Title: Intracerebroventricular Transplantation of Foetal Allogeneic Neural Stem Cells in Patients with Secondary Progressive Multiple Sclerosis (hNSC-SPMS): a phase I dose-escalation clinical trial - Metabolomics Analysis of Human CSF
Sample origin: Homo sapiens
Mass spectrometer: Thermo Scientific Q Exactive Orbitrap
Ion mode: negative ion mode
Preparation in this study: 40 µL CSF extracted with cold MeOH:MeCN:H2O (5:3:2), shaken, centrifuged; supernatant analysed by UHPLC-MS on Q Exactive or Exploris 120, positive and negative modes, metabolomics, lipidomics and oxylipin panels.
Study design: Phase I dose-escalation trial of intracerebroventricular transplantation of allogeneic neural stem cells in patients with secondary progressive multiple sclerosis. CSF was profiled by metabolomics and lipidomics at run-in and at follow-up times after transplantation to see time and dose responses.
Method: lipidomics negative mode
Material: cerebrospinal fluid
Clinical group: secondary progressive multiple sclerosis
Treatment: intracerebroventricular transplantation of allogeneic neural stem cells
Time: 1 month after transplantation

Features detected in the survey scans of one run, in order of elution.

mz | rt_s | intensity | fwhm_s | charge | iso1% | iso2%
410.987 | 288 | 1.4e4 | 9 | - | - | -
656.161 | 288 | 1.2e4 | 14 | 1 | 58 | -
274.880 | 288 | 1.2e4 | 8 | - | - | -
411.024 | 288 | 1.1e4 | 5 | - | - | -
352.982 | 288 | 1.1e4 | 6 | - | - | -
253.075 | 288 | 8.1e3 | 8 | - | - | -
279.233 | 288 | 7.9e3 | 9 | - | - | -
232.062 | 288 | 7.6e3 | 4 | - | - | -
246.981 | 288 | 2.9e4 | 12 | - | - | -
277.875 | 288 | 1.4e4 | 9 | - | - | -
449.098 | 288 | 8.6e3 | 10 | - | - | -
285.208 | 288 | 8.1e3 | 11 | - | - | -
731.177 | 288 | 8.1e3 | 5 | - | - | -
286.203 | 288 | 6.6e3 | 4 | - | - | -
449.044 | 289 | 2.6e4 | 8 | - | - | -
673.099 | 289 | 2.4e4 | 10 | 1 | 40 | -
328.985 | 289 | 2.2e4 | 10 | - | - | -
611.133 | 289 | 1.4e4 | 6 | - | - | -
345.016 | 289 | 1.1e4 | 10 | - | - | -
505.052 | 289 | 1.1e4 | 20 | - | - | -
449.062 | 289 | 8.7e3 | 12 | - | - | -
243.053 | 289 | 8.1e3 | 9 | - | - | -
743.194 | 289 | 8.1e3 | 8 | - | - | -
491.091 | 289 | 6.8e3 | 4 | - | - | -
523.081 | 289 | 5.8e4 | 6 | - | - | -
671.100 | 289 | 4.7e4 | 9 | - | - | -
200.892 | 289 | 1.5e4 | 10 | - | - | -
431.033 | 289 | 1.1e4 | 14 | - | - | -
674.129 | 289 | 1.1e4 | 4 | - | - | -
520.105 | 289 | 8.8e3 | 7 | - | - | -
247.054 | 289 | 7.9e3 | 5 | - | - | -
270.979 | 289 | 7.8e3 | 3 | - | - | -
140.082 | 289 | 7.4e3 | 5 | - | - | -
522.084 | 290 | 8.4e4 | 7 | - | - | -
389.292 | 290 | 3.0e4 | 8 | - | - | -
392.074 | 290 | 1.0e4 | 10 | - | - | -
285.271 | 290 | 8.2e3 | 8 | - | - | -
377.004 | 290 | 8.1e3 | 5 | - | - | -
136.039 | 290 | 6.8e3 | 8 | - | - | -
141.091 | 290 | 6.7e3 | 7 | - | - | -
282.252 | 290 | 9.0e3 | 12 | - | - | -
434.949 | 290 | 7.2e3 | 6 | - | - | -
240.866 | 290 | 1.0e4 | 5 | - | - | -
172.142 | 290 | 6.9e3 | 11 | - | - | -
201.062 | 290 | 6.3e3 | 4 | - | - | -
158.892 | 291 | 3.3e4 | 5 | - | - | -
171.066 | 291 | 8.8e3 | 6 | - | - | -
264.182 | 291 | 7.0e3 | 3 | - | - | -
282.995 | 291 | 9.9e3 | 14 | - | - | -
232.062 | 291 | 7.7e3 | 5 | - | - | -
198.897 | 292 | 2.7e4 | 11 | - | - | -
226.029 | 292 | 1.6e4 | 6 | - | - | -
272.884 | 293 | 8.9e3 | 9 | - | - | -
186.157 | 293 | 7.8e3 | 15 | - | - | -
241.145 | 293 | 7.7e3 | 4 | - | - | -
134.035 | 293 | 6.9e3 | 6 | - | - | -
607.007 | 293 | 8.8e3 | 4 | - | - | -
165.019 | 294 | 9.2e3 | 11 | - | - | -
302.917 | 294 | 9.0e3 | 5 | - | - | -
202.029 | 294 | 8.5e3 | 4 | - | - | -
252.865 | 294 | 7.7e3 | 3 | - | - | -
300.044 | 294 | 7.2e3 | 2 | - | - | -
204.970 | 295 | 9.8e3 | 12 | - | - | -
252.136 | 295 | 7.7e3 | 5 | - | - | -
244.869 | 295 | 7.4e3 | 8 | - | - | -
179.056 | 295 | 5.6e3 | 4 | - | - | -
201.859 | 295 | 8.5e3 | 3 | - | - | -
364.961 | 295 | 7.5e3 | 6 | - | - | -
174.933 | 295 | 5.2e3 | 2 | - | - | -
176.895 | 295 | 5.8e3 | 3 | - | - | -
243.824 | 296 | 7.7e3 | 4 | - | - | -
235.872 | 296 | 6.6e3 | 4 | - | - | -
129.091 | 296 | 7.1e3 | 7 | - | - | -
169.123 | 297 | 6.8e3 | 6 | - | - | -
284.170 | 297 | 6.8e3 | 2 | - | - | -
214.153 | 297 | 5.9e3 | 3 | - | - | -
636.996 | 297 | 7.8e3 | 5 | - | - | -
322.178 | 298 | 6.5e3 | 5 | - | - | -
201.149 | 298 | 6.7e3 | 7 | - | - | -
